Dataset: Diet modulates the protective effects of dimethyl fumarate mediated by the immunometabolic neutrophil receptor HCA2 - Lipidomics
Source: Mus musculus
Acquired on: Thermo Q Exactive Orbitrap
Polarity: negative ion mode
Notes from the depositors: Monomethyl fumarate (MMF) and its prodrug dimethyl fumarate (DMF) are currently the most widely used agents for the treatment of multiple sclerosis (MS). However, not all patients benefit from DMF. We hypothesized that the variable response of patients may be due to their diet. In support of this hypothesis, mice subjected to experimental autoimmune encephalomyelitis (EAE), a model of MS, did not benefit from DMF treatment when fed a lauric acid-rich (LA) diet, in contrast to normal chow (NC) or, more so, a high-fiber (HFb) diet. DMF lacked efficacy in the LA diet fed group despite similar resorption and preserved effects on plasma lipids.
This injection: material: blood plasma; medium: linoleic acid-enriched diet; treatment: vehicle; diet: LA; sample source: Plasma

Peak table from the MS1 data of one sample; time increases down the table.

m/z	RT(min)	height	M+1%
1332.600	16.95	4.2e4	-
692.622	16.98	8.5e5	49
684.610	16.98	8.1e5	-
711.628	16.98	7.4e5	-
646.616	16.98	5.0e5	46
682.593	16.98	2.3e5	-
709.612	16.98	2.1e5	40
687.610	16.98	1.5e5	-
810.539	16.98	1.1e5	-
762.625	16.98	1.1e5	46
812.535	16.98	1.1e5	-
730.580	16.98	1.0e5	58
793.554	16.98	7.1e4	-
852.613	16.98	7.1e4	-
776.545	16.98	6.5e4	-
1074.667	16.98	5.8e4	64
938.691	17.02	4.2e5	65
828.696	17.02	5.9e4	-
948.747	17.02	4.8e4	-
976.740	17.06	1.5e5	61
738.665	17.06	1.4e5	-
1147.781	17.06	4.6e4	106
692.659	17.11	1.1e5	47
780.595	17.11	8.6e4	-
998.762	17.11	6.1e4	-
658.594	17.14	5.9e5	44
685.613	17.14	5.7e5	47
1002.757	17.14	1.1e5	73
782.602	17.14	9.8e4	-
834.645	17.14	9.2e4	56
736.611	17.14	8.2e4	-
784.523	17.14	7.2e4	42
750.562	17.14	4.5e4	-
810.642	17.18	3.2e5	50
706.639	17.18	2.9e5	52
660.633	17.18	1.6e5	52
696.610	17.18	9.7e4	-
844.646	17.18	9.4e4	40
723.630	17.18	9.0e4	-
878.631	17.18	7.5e4	48
772.625	17.18	5.5e4	-
720.654	17.18	5.3e4	-
767.541	17.18	4.2e4	-
750.530	17.18	4.2e4	-
810.721	17.25	7.2e4	-
952.743	17.25	7.1e4	65
914.689	17.28	6.3e5	59
982.676	17.28	1.4e5	56
1139.753	17.28	7.9e4	65
1254.624	17.28	4.2e4	67
984.745	17.30	8.3e5	67
756.674	17.30	3.6e5	59
862.712	17.30	2.8e5	33
1165.769	17.30	2.2e5	69
960.827	17.30	2.1e5	60
808.625	17.30	1.6e5	45
1052.731	17.30	1.6e5	67
555.479	17.30	1.4e5	43
765.560	17.30	1.2e5	52
812.700	17.30	9.9e4	-
794.554	17.30	9.7e4	-
1120.719	17.30	9.5e4	63
1050.664	17.30	7.8e4	66
746.566	17.30	7.4e4	-
666.583	17.30	6.2e4	-
926.692	17.30	6.1e4	-
848.675	17.30	6.0e4	-
748.567	17.30	5.8e4	-
780.635	17.34	4.5e5	53
677.553	17.34	4.3e5	47
826.625	17.34	2.5e5	57
828.546	17.34	2.3e5	50
726.663	17.34	2.2e5	48
779.539	17.34	1.4e5	49
832.544	17.34	9.8e4	44
848.623	17.34	9.1e4	51
1188.700	17.34	8.2e4	52
978.756	17.34	8.0e4	69
789.674	17.34	7.0e4	64
1380.298	17.34	5.8e4	135
1118.652	17.34	5.6e4	65
1370.266	17.34	5.5e4	105
1256.688	17.34	5.0e4	120
716.542	17.34	4.8e4	-
1186.640	17.34	4.6e4	-
1324.677	17.34	4.2e4	-
1010.761	17.36	3.4e5	70
794.595	17.36	2.4e5	51
798.518	17.36	2.2e5	43
724.649	17.36	2.0e5	52
796.521	17.36	2.0e5	60
748.609	17.36	1.7e5	58
762.528	17.36	1.3e5	41
928.798	17.36	1.0e5	87
762.560	17.36	9.6e4	64
764.679	17.36	9.3e4	37
836.656	17.36	9.0e4	57
1338.240	17.36	8.5e4	87
1348.269	17.36	7.0e4	87
957.719	17.36	5.4e4	82
